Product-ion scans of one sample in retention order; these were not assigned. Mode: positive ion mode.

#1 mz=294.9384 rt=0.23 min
80.9483[100.00];120.0032[70.65];82.9453[51.22];177.0607[39.58];169.9855[38.75]
177.0243[38.31];134.0187[20.30];90.9770[16.81];165.0006[13.75];158.9639[8.70]
62.9824[6.90];116.0707[5.47];181.0081[4.54];206.0396[4.38];70.0657[4.07]
259.1289[4.06];159.9980[4.02];144.9870[3.88]

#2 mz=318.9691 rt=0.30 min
203.0521[100.00];80.9483[74.90];135.0026[29.15];82.9453[19.65];138.9062[12.94]
140.9031[7.61];204.0559[5.19];132.9870[2.96];191.0399[2.60];194.0218[2.21]
200.9736[1.57];154.9688[1.31];200.0406[1.10];88.9619[1.07];269.2133[1.05]
106.9342[1.03]

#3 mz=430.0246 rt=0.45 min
372.0656[100.00];196.0341[93.95];104.9925[19.13];373.0707[14.73];221.0033[11.83]
80.9484[11.40];116.9926[9.77];280.7968[8.93];250.9337[7.97];62.9824[7.63]
55.9849[7.27];348.8828[7.04];379.9840[7.03];380.7255[6.92];55.9540[5.94]

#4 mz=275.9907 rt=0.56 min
196.0341[100.00];275.9905[16.67];197.0376[12.65];121.0286[3.88];116.0708[3.49]
149.1207[2.73];245.0708[2.58];148.0587[2.44];64.9058[2.25];58.9118[2.02]

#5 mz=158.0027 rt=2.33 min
125.0025[100.00];106.9921[89.06];113.9638[62.99];128.9507[59.81];97.0079[48.85]
55.9351[37.94];135.9452[29.76];131.9741[20.31];146.9611[19.41];90.9770[19.37]
78.9975[18.92];90.9480[14.17];107.9505[12.72];72.9377[12.59];88.9689[10.10]
153.9557[9.50];125.9608[8.73];72.0813[7.22]

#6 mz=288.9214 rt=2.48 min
90.9770[100.00];220.9343[33.08];164.9201[13.21];101.8942[6.49];266.7415[5.33]
79.9627[5.13];114.9069[5.11];185.1044[4.91];101.8681[4.72];138.0284[4.14]
52.0505[3.48]

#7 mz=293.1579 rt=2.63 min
233.1257[100.00];293.1579[72.17];90.9770[33.13];80.9483[14.78];190.1199[13.77]
234.1293[11.95];158.9639[11.63];143.0939[5.28];102.0916[5.09];202.1069[4.77]
164.9206[4.28];96.9222[3.64];123.1169[3.58];81.0703[2.28];216.1225[2.20]
164.1825[2.12];226.9516[1.98];202.1448[1.90]

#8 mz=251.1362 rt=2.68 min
191.1039[100.00];59.0498[21.62];192.1073[12.95];80.9483[4.39];86.0968[3.24]
117.0910[2.91];60.0532[2.00];184.8884[1.93];140.9297[1.87];57.0342[1.75]
114.0251[1.72];105.0700[1.61];197.9514[1.57];170.1825[1.50];88.0211[1.46]
200.0818[1.46]

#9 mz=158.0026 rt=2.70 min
125.0025[100.00];106.9921[97.80];128.9507[53.37];113.9638[50.93];97.0079[46.46]
55.9351[33.08];90.9770[31.15];135.9451[23.79];131.9741[20.23];78.9975[18.96]
146.9611[16.85];107.9505[14.28];90.9480[13.70];72.9376[13.09];72.0814[10.84]
125.9610[8.56];88.9689[8.20];98.0966[7.36]

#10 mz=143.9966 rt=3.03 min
100.1123[100.00];84.9601[71.14];114.1152[41.55];121.9661[23.36];72.0813[19.92]
120.0235[18.24];102.9705[15.03];103.9558[6.81];120.9808[6.74];79.0184[6.30]
122.0193[5.52];98.0603[4.55];115.1185[4.30];62.9297[4.16];97.0079[4.15]
102.0133[3.85];58.0658[3.53];101.1157[3.44]

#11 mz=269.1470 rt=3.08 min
209.1145[100.00];210.1179[10.61];80.9483[10.21];135.0027[8.15];82.9454[3.17]
258.7481[2.79];189.1098[2.52];69.9026[2.19];187.1899[2.13];220.2360[2.11]
150.1243[2.05];231.0720[1.70]

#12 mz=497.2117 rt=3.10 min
188.1067[100.00];189.1100[14.21];90.9771[11.70];304.1537[10.52];364.1383[6.66]
158.9639[4.95];226.9508[4.72];286.1433[4.32];80.9483[3.38];305.1573[2.21]
150.8309[1.99];389.2852[1.90];365.1413[1.86];310.1442[1.82];310.1187[1.67]
268.1314[1.66];259.1521[1.63];344.3867[1.57]

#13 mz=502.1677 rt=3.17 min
244.1328[100.00];282.1460[95.46];266.1147[51.37];283.1494[22.12];245.1361[21.86]
103.0392[10.80];267.1179[10.57];199.0210[9.02];259.0430[4.77];502.1683[3.76]
181.0101[3.23];200.0245[2.59];59.0497[2.58];418.8338[2.35];215.8922[2.11]
331.7440[2.07];461.2441[2.04];187.0454[2.04]

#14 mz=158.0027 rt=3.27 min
125.0024[100.00];106.9921[93.85];90.9770[60.45];97.0079[48.90];128.9507[42.04]
113.9637[35.11];55.9351[23.83];135.9451[18.86];131.9742[16.32];146.9611[14.84]
78.9975[14.25];72.0813[12.95];98.0967[11.23];72.9377[10.69];90.9480[8.98]
125.9609[7.37];153.9558[7.11];88.9688[5.83]

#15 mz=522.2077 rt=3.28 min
286.1432[100.00];226.1223[52.05];222.1274[40.84];224.1430[31.81];287.1465[17.54]
268.1324[17.24];258.1482[14.05];227.1260[10.21];223.1307[9.93];240.1382[7.82]
225.1467[7.57];195.1039[5.45];212.1431[4.28];196.1117[3.66];85.0289[3.29]
198.1275[3.14];214.0854[2.98];242.1535[2.93]

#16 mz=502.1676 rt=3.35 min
282.1458[100.00];283.1492[17.07];326.1356[14.95];226.1221[10.67];244.1329[7.89]
266.1148[4.29];264.1353[3.44];327.1394[2.84];300.1559[2.39];227.1263[1.97]
245.1358[1.54];284.1520[1.43];199.0209[1.18];89.0601[1.14]

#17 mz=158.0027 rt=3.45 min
125.0025[100.00];106.9921[98.63];90.9770[72.27];97.0078[43.92];113.9637[36.16]
128.9507[35.86];55.9351[20.56];78.9975[19.48];131.9741[17.99];135.9453[17.44]
72.0814[16.24];98.0968[15.76];70.0658[9.78];72.9377[9.56];146.9610[9.09]
90.9480[8.18];88.9688[6.04];107.9505[4.66]

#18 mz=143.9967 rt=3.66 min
100.1124[100.00];84.9601[52.15];121.9661[31.01];114.1152[30.96];72.0814[16.99]
120.0236[11.94];102.9705[9.52];103.9559[9.08];97.0078[5.28];98.0967[4.39]
120.9808[4.19];122.0193[3.65];62.9297[3.42];58.0658[2.80];115.1186[2.51]
79.0183[2.43];85.0765[2.27];98.0603[2.04]

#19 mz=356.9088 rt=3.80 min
90.9770[100.00];220.9342[79.54];288.9217[18.48];288.1543[17.50];80.9483[15.15]
96.9220[9.05];131.9741[6.98];128.8257[6.66];84.0162[6.26];90.0202[5.41]
51.9792[4.69]

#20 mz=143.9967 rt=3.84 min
100.1124[100.00];84.9601[41.92];121.9662[34.57];114.1153[26.81];72.0813[14.75]
103.9558[8.58];102.9704[8.43];120.0238[7.91];62.9297[6.19];101.1157[4.37]
79.0184[4.34];98.0968[3.61];55.0550[2.97];88.0235[2.88];58.0658[2.49]
86.0969[2.45];122.0193[2.08];97.0077[1.95]

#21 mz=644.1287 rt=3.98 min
332.1228[100.00];302.1119[60.64];333.1264[25.12];221.0031[19.54];118.9716[17.98]
62.9824[13.00];116.9924[8.62];288.1330[7.32];104.9925[6.96];268.7599[6.11]
196.9555[5.69];374.8936[5.69];66.9557[5.60];456.2305[5.55];69.9730[4.90]

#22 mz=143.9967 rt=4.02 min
100.1123[100.00];121.9662[43.46];84.9601[38.28];114.1152[22.86];72.0813[16.97]
103.9558[13.84];120.0236[10.36];102.9705[8.18];62.9297[7.51];101.1158[4.64]
98.0968[3.52];120.9810[3.00];97.0080[2.54];58.0659[2.54];122.0195[2.11]
98.0604[2.01];55.0549[1.95];86.0968[1.93]

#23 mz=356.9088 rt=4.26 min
90.9770[100.00];220.9343[64.11];288.9218[23.33];96.9220[9.91];80.9484[8.89]
270.9733[5.66];57.9559[4.09];51.0378[3.63]

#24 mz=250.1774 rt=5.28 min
250.1773[100.00];80.9483[25.15];90.9770[19.36];57.0707[6.30];222.9754[5.94]
64.0164[5.50];208.0061[5.46];58.0684[5.29];69.0432[5.04];59.0498[4.84]
53.9753[4.13]

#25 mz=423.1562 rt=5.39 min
90.9770[100.00];220.9341[49.29];82.9453[24.28];80.9483[20.90];288.9211[12.35]
158.9635[8.18];289.1738[7.42];226.9517[6.77];258.8938[6.64];423.1553[5.36]
213.8405[5.12];373.3182[5.10];202.9612[4.84];84.0639[4.68];165.0924[4.63]
123.8563[4.53];213.8525[4.35];58.9337[3.96]

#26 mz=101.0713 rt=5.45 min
59.0611[100.00];60.0451[37.99];56.9655[7.94];74.0970[6.73];101.0712[5.73]
61.0403[5.51];88.0235[2.76];79.0183[2.58];72.0813[2.54];58.0658[1.59]
70.0132[1.15];61.0484[1.04]

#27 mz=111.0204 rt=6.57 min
87.0044[100.00];88.0046[53.56];97.0098[34.28];89.0023[24.84];98.0075[16.41]
96.0098[6.57];70.0658[6.13];72.9377[5.85];77.9993[4.81];90.9481[4.54]
106.0151[2.69];69.0454[2.37];100.0113[2.22];83.0610[2.15];70.0295[2.03]
94.0404[1.96];105.0917[1.80];57.9355[1.70]

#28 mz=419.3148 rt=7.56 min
149.0231[100.00];71.0861[91.06];57.0706[55.96];85.1016[35.06];150.0264[7.39]
72.0894[4.03];191.7739[3.56];398.2344[3.24];167.0337[3.04];302.8208[3.04]
196.1482[3.00];351.8825[2.72];86.1051[2.66];58.9604[2.62];334.0534[2.61]
146.0412[2.58];65.0431[2.56];58.0740[2.39]

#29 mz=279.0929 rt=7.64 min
279.0928[100.00];219.0564[22.08];70.0657[9.72];149.0231[9.20];239.1035[5.43]
187.1424[5.14];97.0652[4.82];195.1729[4.65];220.0596[4.59];74.9706[4.17]
66.9031[3.74]

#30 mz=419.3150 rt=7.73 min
149.0231[100.00];71.0861[38.65];85.1016[24.96];57.0706[19.54];150.0265[8.73]
72.0894[2.46];86.1049[1.37];58.0739[1.17];167.0334[1.13]

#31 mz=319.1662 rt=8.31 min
319.1659[100.00];184.8886[85.99];252.8756[9.94];90.9770[7.78];182.8940[2.25]
107.9669[1.55];278.1395[1.55];213.1133[1.47]

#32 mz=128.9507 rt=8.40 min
87.0045[100.00];113.9638[78.86];96.0097[12.14];77.9993[8.03];86.0068[4.76]
112.9669[4.66];111.9685[4.18];88.9529[2.25];84.0448[1.67];98.0139[1.57]
84.0812[1.57];85.0401[1.25];87.0556[1.24];72.9376[1.20];85.0073[1.04]

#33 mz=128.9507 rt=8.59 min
87.0044[100.00];113.9638[78.32];96.0096[11.73];77.9992[7.57];111.9685[5.46]
86.0068[5.44];97.0079[2.00];72.9375[1.44];84.0812[1.03]

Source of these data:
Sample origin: Homo sapiens
Instrument: Q Exactive
Sample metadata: material: blood plasma
Data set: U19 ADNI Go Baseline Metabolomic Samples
